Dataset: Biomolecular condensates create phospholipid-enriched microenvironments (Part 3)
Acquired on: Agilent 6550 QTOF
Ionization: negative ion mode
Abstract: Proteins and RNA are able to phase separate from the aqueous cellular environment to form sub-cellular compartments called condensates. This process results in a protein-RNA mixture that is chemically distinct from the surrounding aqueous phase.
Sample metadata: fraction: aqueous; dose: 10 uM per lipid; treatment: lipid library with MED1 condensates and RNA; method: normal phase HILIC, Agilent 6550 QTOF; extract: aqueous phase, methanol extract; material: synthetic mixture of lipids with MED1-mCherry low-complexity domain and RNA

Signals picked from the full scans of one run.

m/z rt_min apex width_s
210.932 17.28 2.2e4 15
130.945 17.28 1.2e4 52
277.145 17.28 7.6e3 18
34.968 17.28 6.8e3 12
279.160 17.28 6.4e3 15
139.997 17.28 5.9e3 15
352.912 17.28 5.3e3 5
253.107 17.28 5.1e3 13
235.004 17.28 4.9e3 10
224.948 17.28 4.8e3 8
209.155 17.28 4.7e3 14
234.979 17.28 4.5e3 10
155.948 17.30 9.8e3 42
129.020 17.30 6.5e3 18
209.935 17.30 6.1e3 10
379.252 17.30 6.0e3 18
182.965 17.30 5.9e3 22
129.092 17.30 5.5e3 22
238.981 17.30 5.5e3 10
294.981 17.30 5.3e3 17
249.186 17.30 5.2e3 16
708.089 17.30 4.4e3 6
73.029 17.31 1.4e4 21
153.056 17.31 1.2e4 45
202.988 17.31 9.8e3 41
152.007 17.31 8.8e3 44
255.162 17.31 8.8e3 48
278.184 17.31 7.3e3 26
293.891 17.31 7.0e3 18
75.009 17.31 6.8e3 10
281.070 17.31 6.6e3 11
326.993 17.31 6.2e3 11
214.968 17.31 5.4e3 18
42.001 17.31 5.3e3 10
302.930 17.31 5.3e3 15
134.992 17.31 4.8e3 13
219.487 17.31 4.6e3 6
175.955 17.31 4.6e3 11
430.835 17.31 4.2e3 10
467.140 17.33 2.8e4 16
461.964 17.33 2.5e4 43
359.045 17.33 2.0e4 19
292.945 17.33 1.6e4 36
169.964 17.33 4.4e3 13
308.999 17.33 4.4e3 10
306.909 17.33 4.3e3 8
497.151 17.35 2.7e4 20
310.902 17.35 2.6e4 29
286.912 17.35 2.0e4 14
234.922 17.35 1.5e4 31
260.957 17.35 9.3e3 51
288.909 17.35 8.1e3 14
294.890 17.35 6.8e3 14
545.117 17.35 6.0e3 9
261.010 17.35 4.0e3 9
292.892 17.36 3.2e4 31
276.968 17.36 2.6e4 16
235.954 17.36 2.3e4 15
561.113 17.36 1.3e4 14
286.951 17.36 1.1e4 30
481.155 17.36 1.0e4 18
100.934 17.36 8.0e3 27
415.108 17.36 7.4e3 15
197.081 17.36 6.4e3 21
351.221 17.36 5.8e3 16
236.105 17.36 5.4e3 14
306.962 17.36 5.3e3 19
297.280 17.36 5.1e3 16
300.928 17.36 4.5e3 8
361.042 17.36 3.7e3 6
370.868 17.38 1.3e4 24
354.946 17.38 1.1e4 15
199.098 17.38 1.0e4 39
269.248 17.38 1.0e4 57
130.995 17.38 7.2e3 20
249.972 17.38 5.9e3 15
179.071 17.38 4.6e3 8
115.921 17.40 1.7e4 136
233.925 17.40 1.6e4 33
144.993 17.40 1.5e4 32
315.929 17.40 5.9e3 15
437.022 17.40 5.7e3 12
364.891 17.40 5.1e3 6
373.063 17.40 4.8e3 13
340.925 17.40 3.8e3 10
272.994 17.40 3.7e3 7
164.987 17.40 3.7e3 6
313.931 17.41 2.3e4 13
197.155 17.41 8.7e3 40
72.993 17.41 8.3e3 19
252.133 17.41 6.0e3 28
391.908 17.41 5.8e3 9
157.087 17.41 4.9e3 13
303.011 17.41 4.6e3 7
251.093 17.43 2.1e4 40
368.963 17.43 8.2e3 11
171.102 17.43 7.8e3 20
208.142 17.43 5.1e3 17
167.020 17.45 9.7e3 50
247.941 17.45 7.6e3 31
143.072 17.45 7.1e3 22
142.996 17.45 6.5e3 20
425.999 17.45 6.2e3 25
118.993 17.46 9.1e3 35
284.268 17.48 6.6e3 26
462.967 17.48 5.2e3 19
183.003 17.48 4.5e3 6
327.946 17.50 6.0e3 13
110.993 17.51 1.4e4 49
168.989 17.51 1.3e4 28
543.967 17.51 1.2e4 43
137.027 17.55 6.8e3 35
375.178 17.58 6.4e3 27
625.971 17.58 6.1e3 25
201.990 17.59 1.2e4 123
96.977 17.61 3.0e4 59
183.033 17.61 6.1e3 28
326.995 17.61 6.0e3 8
120.960 17.63 7.3e3 35
171.017 17.63 5.2e3 8
146.966 17.63 5.0e3 6
167.071 17.66 5.7e3 26
215.005 17.68 6.1e3 28
405.187 17.70 6.3e3 20
140.209 17.71 5.8e3 10
237.147 17.73 6.7e3 35
283.154 17.74 7.5e3 35
168.988 17.76 1.1e4 8
227.041 17.78 6.0e3 34
315.066 17.79 8.7e3 20
328.084 17.81 7.2e3 42
418.912 17.83 7.5e3 28
199.134 17.84 8.5e3 51
143.108 17.88 7.0e3 42
265.109 17.91 1.3e4 114
181.087 17.91 6.7e3 45
390.036 17.94 2.0e4 106
359.033 17.96 8.3e3 39
168.989 17.99 1.2e4 10
195.025 18.01 1.7e4 85
194.989 18.02 1.2e4 128
236.141 18.04 2.0e4 137
252.133 18.04 8.2e3 19
328.084 18.04 7.1e3 10
127.001 18.07 3.0e4 99
358.031 18.07 1.2e4 124
427.017 18.07 1.1e4 57
521.035 18.09 2.7e4 68
263.012 18.09 2.3e4 69
431.065 18.09 1.5e4 87
258.988 18.09 1.1e4 99
522.951 18.09 9.8e3 71
440.035 18.09 9.6e3 85
219.103 18.09 9.2e3 120
340.991 18.11 2.2e4 80
307.027 18.11 1.1e4 60
418.912 18.11 7.7e3 13
140.205 18.12 7.0e3 8
181.009 18.14 2.5e4 88
655.420 18.14 1.5e4 63
277.028 18.14 1.2e4 76
226.990 18.14 7.8e3 9
388.030 18.16 2.5e4 54
440.948 18.16 1.5e4 74
113.993 18.16 1.2e4 108
685.041 18.16 9.4e3 36
61.018 18.17 1.9e4 138
504.996 18.17 1.4e4 56
225.024 18.17 9.8e3 80
195.139 18.17 9.4e3 118
551.032 18.19 2.8e4 47
603.038 18.19 1.3e4 62
633.035 18.19 1.1e4 35
267.086 18.21 1.1e4 126
83.011 18.21 1.0e4 109
395.243 18.21 9.6e3 73
513.068 18.21 8.6e3 48
170.018 18.22 8.0e3 63
422.993 18.24 1.6e4 69
358.946 18.26 2.1e4 88
268.978 18.26 9.8e3 115
418.967 18.26 8.9e3 98
253.144 18.27 2.5e4 140
181.087 18.29 8.0e3 59
44.997 18.31 2.0e4 126
336.964 18.31 1.7e4 114
249.149 18.31 1.3e4 114
190.999 18.31 1.1e4 112
336.050 18.32 2.0e4 135
251.093 18.32 1.0e4 4
240.132 18.34 9.9e3 116
225.143 18.36 1.3e4 127
183.064 18.36 1.1e4 113
359.032 18.36 7.4e3 7
213.038 18.37 1.9e4 120
323.148 18.39 8.2e3 10
305.135 18.41 2.2e4 16
375.178 18.41 7.4e3 48
171.103 18.41 6.6e3 8
183.033 18.42 6.8e3 49
